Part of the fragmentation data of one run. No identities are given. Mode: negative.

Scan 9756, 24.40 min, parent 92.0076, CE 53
68.0335 77
74.0240 100

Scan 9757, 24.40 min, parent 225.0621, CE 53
101.0093 91
110.9726 94
131.0987 97
171.2110 100
192.0664 91

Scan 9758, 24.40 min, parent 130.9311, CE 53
85.0667 100
90.1106 62
97.0211 58

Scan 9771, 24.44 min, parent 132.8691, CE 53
56.7242 9
63.9913 10
85.2400 13
98.2861 12
100.6062 10
101.2397 10
108.9268 11
113.7654 12
132.8692 100

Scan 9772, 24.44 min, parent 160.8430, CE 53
85.3928 10
111.3117 10
122.0603 13
140.8144 10
160.8432 100

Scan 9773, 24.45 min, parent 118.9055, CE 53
56.4412 72
56.9176 73
60.8376 100
81.9940 94

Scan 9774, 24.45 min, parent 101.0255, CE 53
58.0473 82
74.7398 100
98.4498 96

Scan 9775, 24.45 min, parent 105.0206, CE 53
50.6395 71
70.1067 78
78.8870 73
88.9772 100
95.8891 91

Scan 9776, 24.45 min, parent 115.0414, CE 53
51.0362 80
53.7433 72
54.1601 72
81.9762 97
93.4258 100

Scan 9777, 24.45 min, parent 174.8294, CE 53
90.9723 68
95.8727 29
118.9677 89
146.9627 100
174.8305 43

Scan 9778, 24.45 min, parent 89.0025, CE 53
71.0140 100
87.0094 83

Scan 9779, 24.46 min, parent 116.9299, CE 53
53.7175 24
64.2796 29
71.0501 45
73.6128 29
74.5973 32
86.7420 31
99.9269 100
116.9297 53

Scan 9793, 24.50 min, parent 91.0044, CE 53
54.5063 100
64.1401 86
68.8400 89
76.0998 95
76.1993 83
83.8802 87

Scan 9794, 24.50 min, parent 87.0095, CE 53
54.3496 27
55.8775 27
64.2430 29
67.5166 25
78.8532 28
87.0096 100

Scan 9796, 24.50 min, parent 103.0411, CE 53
57.0344 31
57.0433 16
59.0136 100
73.0298 38
103.0413 75

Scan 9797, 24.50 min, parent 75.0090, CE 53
75.0090 100

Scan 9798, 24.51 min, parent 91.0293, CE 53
66.2999 43
69.9658 45
91.0294 100

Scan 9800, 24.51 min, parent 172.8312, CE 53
55.4607 26
69.2855 24
81.2327 24
88.2561 27
125.7582 29
131.6563 28
133.1992 27
145.9757 26
154.9489 46
172.8316 100

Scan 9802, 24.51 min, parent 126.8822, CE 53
60.9364 13
63.9812 14
82.9466 100
99.9138 14
112.0655 17

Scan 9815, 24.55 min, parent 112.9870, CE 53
52.1420 7
63.2765 6
68.9957 100
88.5755 7
89.9760 7
90.2394 8
96.6432 7
104.3997 7

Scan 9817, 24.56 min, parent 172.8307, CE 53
52.2874 14
53.4087 16
63.6515 15
69.7814 15
91.6855 16
142.1291 19
154.9489 30
172.8315 100

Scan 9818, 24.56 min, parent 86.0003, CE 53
50.7888 37
51.8984 39
86.0002 100

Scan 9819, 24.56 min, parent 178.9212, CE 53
57.9754 100
97.2040 60
122.8957 77
126.2334 61

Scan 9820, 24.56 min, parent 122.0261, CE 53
55.8452 36
61.3336 41
70.7723 40
90.1018 41
94.0307 100
122.0260 86

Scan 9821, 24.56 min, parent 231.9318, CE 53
54.2617 77
55.0708 98
59.1603 76
66.3321 87
77.6187 78
91.3482 89
91.9760 100

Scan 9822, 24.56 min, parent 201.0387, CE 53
89.0250 100
91.9749 27
96.1075 24
108.1395 23

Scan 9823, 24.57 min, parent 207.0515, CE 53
72.0077 94
75.1073 100
77.9596 89
114.9828 99

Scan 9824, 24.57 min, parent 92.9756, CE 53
56.1197 78
62.2634 100
64.2320 91
66.3393 83
75.2763 87
78.4642 89

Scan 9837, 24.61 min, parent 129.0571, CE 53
52.4774 59
76.0659 62
84.9437 100
98.4786 61
119.0505 52
119.4152 62

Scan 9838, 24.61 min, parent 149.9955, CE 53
54.9180 57
94.3588 55
149.9958 100

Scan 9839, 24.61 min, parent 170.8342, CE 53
92.9412 23
99.1269 28
137.9568 23
170.8341 100

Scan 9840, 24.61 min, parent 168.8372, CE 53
51.5625 44
62.7744 41
68.7193 50
77.7843 50
87.6955 42
88.5114 46
101.3663 49
102.0400 57
168.8378 100

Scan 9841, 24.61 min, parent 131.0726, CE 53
85.0665 96
104.1603 49
131.0724 100

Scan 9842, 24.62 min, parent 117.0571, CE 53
63.9774 38
73.0297 64
88.1145 40
99.9270 100
117.0572 56

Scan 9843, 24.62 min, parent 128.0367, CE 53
51.2088 43
51.5722 48
51.7347 48
70.0484 53
81.4910 54
91.7895 55
105.5669 57
128.0369 100

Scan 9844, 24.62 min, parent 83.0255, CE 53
78.4927 30
83.0256 100

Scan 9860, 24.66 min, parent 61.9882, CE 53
61.9882 100

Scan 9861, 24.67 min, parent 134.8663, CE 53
81.0870 9
121.0997 9
121.8320 10
134.8668 100

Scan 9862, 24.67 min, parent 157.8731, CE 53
55.2087 14
57.3386 12
57.9756 100
81.7173 16
97.2114 15
101.6076 15
157.8731 24

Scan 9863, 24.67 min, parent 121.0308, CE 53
70.1779 15
77.9542 16
121.0308 100

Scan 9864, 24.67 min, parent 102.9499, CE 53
57.0344 35
59.0138 100
73.0296 48
77.8988 22

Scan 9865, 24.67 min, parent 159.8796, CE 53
54.1631 79
57.9757 100
63.7310 70
65.1178 71
70.2197 72

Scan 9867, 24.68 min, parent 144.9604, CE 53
62.4290 80
70.8089 100
72.2063 82
74.1611 84
76.8244 83
82.2560 88
91.2574 83
92.7421 81

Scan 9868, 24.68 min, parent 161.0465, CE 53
66.1306 100
73.4662 87
88.1672 96
103.7863 84
139.6348 87

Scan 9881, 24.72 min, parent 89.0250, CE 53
71.0138 3
87.0095 2
89.0251 100

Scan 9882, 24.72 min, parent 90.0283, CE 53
55.2644 4
66.0976 5
71.6457 4
72.5380 5
74.7103 4
77.6315 4
90.0285 100

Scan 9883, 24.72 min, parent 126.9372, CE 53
77.0087 18
78.6260 18
82.9465 100
102.1736 17

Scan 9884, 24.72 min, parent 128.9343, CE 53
61.9973 38
77.1173 41
84.9434 100

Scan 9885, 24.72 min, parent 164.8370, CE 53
78.0445 28
106.9201 32
120.9417 31
164.8371 100

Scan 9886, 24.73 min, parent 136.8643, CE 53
58.2461 17
66.1148 22
87.3518 22
93.0353 98
136.8641 100

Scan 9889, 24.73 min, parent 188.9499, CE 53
50.8345 52
50.8438 53
62.6638 68
114.5548 66
144.9606 100
179.6919 73

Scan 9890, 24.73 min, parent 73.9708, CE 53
51.7127 95
61.8170 100

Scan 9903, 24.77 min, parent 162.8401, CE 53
51.7950 7
52.8322 7
91.9750 10
142.0606 9
162.8403 100

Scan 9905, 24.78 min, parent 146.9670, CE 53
61.9883 100
87.9259 6
89.0254 7
91.9755 5
102.9498 5

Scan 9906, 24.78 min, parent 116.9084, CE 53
59.5734 41
61.2145 40
63.5961 44
72.2053 39
75.7926 38
80.2377 43
93.1608 46
99.9267 100

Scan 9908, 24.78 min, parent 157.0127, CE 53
58.0849 23
66.9010 18
89.0251 100
113.0201 22

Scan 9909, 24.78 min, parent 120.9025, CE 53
53.9414 78
59.3727 76
68.4389 97
69.8422 100
98.1613 98
103.9318 82

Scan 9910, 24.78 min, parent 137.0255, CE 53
52.9576 11
63.0035 16
93.0355 100
95.9958 13
97.9190 12
101.0190 13
137.0257 16

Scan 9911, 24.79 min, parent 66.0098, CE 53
51.6028 6
53.5982 6
54.5841 7
55.3282 7
59.6388 7
61.7166 7
66.0098 100

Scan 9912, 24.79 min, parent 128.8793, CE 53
54.0126 38
56.9523 54
83.0130 58
84.9434 100

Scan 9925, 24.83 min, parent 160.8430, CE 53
59.7341 6
62.7370 7
66.6611 8
73.6727 6
89.3803 6
106.2634 6
123.1437 7
160.8433 100

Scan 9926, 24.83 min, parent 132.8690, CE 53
54.9838 6
80.0338 7
83.0079 7
132.8692 100

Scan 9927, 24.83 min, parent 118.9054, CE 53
55.9531 75
59.2622 68
62.5353 81
63.8565 81
64.7658 83
89.0482 100
107.2396 90

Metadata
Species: Rattus norvegicus
Acquired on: Thermo Q Exactive Orbitrap
Study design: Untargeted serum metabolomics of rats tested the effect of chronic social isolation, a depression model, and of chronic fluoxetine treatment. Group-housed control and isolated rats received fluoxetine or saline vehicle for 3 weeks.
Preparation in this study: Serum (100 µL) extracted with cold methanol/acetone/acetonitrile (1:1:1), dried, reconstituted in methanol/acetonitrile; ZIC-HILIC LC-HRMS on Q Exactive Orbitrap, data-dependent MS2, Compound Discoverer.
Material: serum
Health: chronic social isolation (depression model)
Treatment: vehicle (saline)
Time: 3 weeks treatment
Project: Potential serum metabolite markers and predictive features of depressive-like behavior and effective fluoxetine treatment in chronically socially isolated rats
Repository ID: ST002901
